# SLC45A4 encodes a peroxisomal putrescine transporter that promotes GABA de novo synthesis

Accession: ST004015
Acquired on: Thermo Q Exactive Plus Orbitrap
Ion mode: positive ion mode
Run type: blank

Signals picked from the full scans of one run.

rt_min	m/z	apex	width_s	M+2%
5.27	123.084	2.4e4	7	-
5.27	305.159	2.3e4	5	-
5.27	253.179	2.2e4	3	-
5.27	237.196	4.0e4	26	-
5.27	289.248	3.5e4	22	-
5.27	165.102	2.8e4	22	-
5.27	179.118	2.8e4	16	-
5.27	294.206	2.5e4	32	-
5.27	175.133	2.5e4	5	-
5.27	210.112	2.4e4	6	-
5.27	290.195	2.2e4	6	-
5.28	184.133	3.6e4	147	-
5.28	158.117	3.4e4	123	-
5.28	198.112	3.0e4	21	-
5.28	155.118	3.0e4	89	-
5.28	178.986	2.9e4	4	-
5.28	227.175	2.6e4	30	-
5.28	223.154	2.4e4	9	-
5.28	114.066	2.3e4	9	-
5.29	207.017	3.7e4	9	-
5.29	119.126	3.6e4	79	-
5.29	252.143	3.3e4	155	-
5.29	208.934	3.0e4	4	-
5.29	154.122	2.5e4	18	-
5.29	139.112	2.4e4	6	-
5.29	179.128	4.6e4	16	-
5.29	144.174	4.0e4	18	-
5.29	214.983	3.9e4	7	-
5.29	194.997	3.6e4	9	-
5.29	172.169	3.0e4	131	-
5.30	182.138	3.0e4	26	-
5.31	282.154	2.1e4	8	-
5.31	82.053	2.1e4	10	-
5.32	176.139	3.7e4	7	-
5.32	174.185	3.0e4	7	-
5.32	302.973	2.7e4	15	-
5.33	209.138	2.5e4	10	-
5.33	449.336	4.3e4	16	-
5.33	164.007	2.3e4	4	-
5.34	153.090	5.0e4	6	-
5.34	84.064	2.2e4	8	-
5.34	162.008	5.1e4	7	-
5.34	179.035	4.4e4	4	-
5.34	476.306	2.4e4	7	-
5.35	388.253	4.4e4	13	-
5.35	342.238	3.7e4	12	-
5.35	253.175	3.0e4	6	-
5.35	520.332	2.3e4	4	-
5.35	182.077	2.1e4	5	-
5.36	320.895	4.1e4	138	-
5.36	344.983	2.8e4	15	-
5.36	432.280	4.1e4	10	-
5.36	373.175	3.7e4	15	-
5.36	198.055	2.6e4	9	-
5.36	265.128	2.2e4	8	-
5.38	263.984	2.2e4	7	-
5.38	151.123	2.8e4	27	-
5.38	147.121	2.1e4	3	-
5.39	238.936	2.3e4	10	-
5.40	216.027	3.6e4	28	-
5.40	102.034	2.4e4	3	-
5.40	169.126	2.1e4	3	-
5.41	109.101	2.2e4	4	-
5.41	324.201	2.2e4	5	-
5.41	159.007	2.1e4	2	-
5.41	197.008	3.9e4	60	-
5.41	218.138	2.3e4	4	-
5.42	278.954	2.4e4	13	-
5.42	316.125	2.4e4	6	-
5.42	355.905	2.4e4	5	-
5.43	168.138	2.2e4	6	-
5.43	240.143	2.2e4	6	-
5.43	378.959	2.1e4	3	-
5.44	113.164	2.4e4	3	-
5.44	254.159	2.1e4	4	-
5.45	299.109	2.7e4	15	-
5.47	178.134	3.0e4	29	-
5.47	116.082	2.3e4	3	-
5.48	183.101	2.3e4	9	-
5.48	186.024	2.2e4	3	-
5.48	95.061	2.1e4	3	-
5.48	422.289	2.9e4	21	-
5.48	337.983	2.3e4	7	-
5.49	382.968	3.1e4	26	-
5.49	341.941	3.0e4	28	-
5.49	169.126	2.4e4	4	-
5.50	103.087	3.3e4	80	-
5.50	183.011	2.2e4	10	-
5.50	174.112	2.6e4	17	-
5.50	161.096	2.4e4	28	-
5.51	241.016	2.6e4	7	-
5.52	164.115	2.5e4	19	-
5.53	341.991	2.4e4	3	-
5.53	237.169	2.2e4	3	-
5.53	225.195	2.5e4	6	-
5.53	296.206	2.2e4	3	-
5.54	225.997	3.3e4	53	-
5.54	112.076	2.4e4	5	-
5.54	197.128	2.1e4	4	-
5.54	355.905	2.7e4	5	-
5.54	152.128	2.3e4	7	-
5.54	114.066	2.2e4	10	-
5.54	286.201	2.1e4	5	-
5.55	141.065	2.9e4	12	-
5.55	331.001	2.3e4	5	-
5.55	240.143	2.2e4	2	-
5.56	196.952	2.5e4	6	-
5.56	128.118	2.1e4	3	-
5.57	239.977	4.3e4	51	-
5.57	155.106	2.6e4	12	-
5.57	240.975	2.6e4	9	-
5.57	263.984	2.2e4	2	-
5.57	172.112	2.8e4	116	-
5.57	241.016	2.7e4	1	-
5.57	147.121	2.7e4	3	-
5.57	82.998	2.4e4	4	-
5.57	309.282	2.3e4	5	-
5.57	114.103	2.3e4	5	-
5.58	165.001	5.0e4	102	-
5.58	238.179	2.5e4	7	-
5.58	109.101	2.2e4	2	-
5.59	162.969	2.2e4	11	-
5.59	316.226	2.9e4	19	-
5.59	164.115	2.6e4	13	-
5.59	185.080	2.5e4	12	-
5.59	125.028	2.4e4	5	-
5.59	273.253	2.4e4	2	-
5.59	299.987	2.4e4	6	-
5.60	296.206	2.4e4	6	-
5.60	316.001	3.3e4	69	-
5.60	162.005	3.1e4	33	-
5.60	343.009	2.7e4	7	-
5.60	441.004	2.4e4	9	-
5.60	278.954	2.4e4	4	-
5.60	95.061	2.3e4	6	-
5.61	195.044	3.2e4	73	-
5.62	186.024	3.4e4	51	-
5.62	161.096	3.0e4	8	-
5.62	112.076	2.3e4	4	-
5.62	201.996	3.6e4	70	-
5.62	91.055	2.4e4	17	-
5.63	340.020	3.7e4	70	-
5.63	181.982	3.4e4	47	-
5.63	184.024	3.0e4	72	-
5.63	183.011	2.6e4	22	-
5.63	142.086	2.4e4	16	-
5.63	240.986	2.1e4	2	-
5.63	248.169	3.6e4	73	-
5.63	244.133	3.0e4	10	-
5.63	152.070	2.9e4	20	-
5.63	229.198	2.8e4	5	-
5.63	316.985	2.7e4	5	-
5.63	323.991	2.5e4	8	-
5.63	148.097	2.2e4	3	-
5.64	373.175	2.4e4	6	-
5.64	107.967	2.2e4	3	-
5.65	137.071	3.2e4	6	-
5.65	257.959	2.8e4	25	-
5.65	240.027	2.2e4	5	-
5.65	295.157	2.1e4	2	-
5.65	184.056	3.5e4	161	-
5.65	166.048	3.0e4	4	-
5.66	120.102	4.1e4	27	-
5.67	156.149	2.7e4	3	-
5.68	251.046	2.6e4	9	-
5.68	239.665	2.6e4	3	-
5.68	341.011	2.4e4	9	-
5.69	173.128	2.3e4	15	-
5.70	135.080	3.1e4	114	-
5.70	355.905	3.0e4	8	-
5.71	144.032	4.7e4	100	-
5.71	284.010	4.2e4	100	-
5.71	101.116	3.9e4	200	-
5.71	101.079	3.7e4	164	-
5.71	174.112	2.4e4	3	-
5.71	152.070	3.1e4	28	-
5.71	140.999	2.8e4	23	-
5.71	112.076	2.5e4	3	-
5.71	310.200	2.2e4	3	-
5.72	202.143	2.7e4	17	-
5.72	449.337	2.4e4	5	-
5.72	147.162	2.3e4	3	-
5.72	356.965	2.2e4	6	-
5.72	274.273	2.2e4	3	-
5.73	133.076	2.7e4	36	-
5.73	237.195	2.3e4	8	-
5.74	239.665	3.2e4	8	-
5.74	243.083	2.3e4	9	-
5.74	343.009	2.3e4	2	-
5.74	155.118	2.3e4	5	-
5.74	175.985	5.2e4	90	-
5.74	176.023	3.5e4	74	-
5.74	240.986	2.6e4	7	-
5.74	167.118	2.6e4	4	-
5.75	229.198	2.5e4	3	-
5.75	266.196	2.2e4	10	-
5.75	183.101	2.2e4	3	-
5.76	189.018	4.5e4	109	-
5.76	196.952	2.5e4	8	-
5.77	166.048	3.8e4	4	-
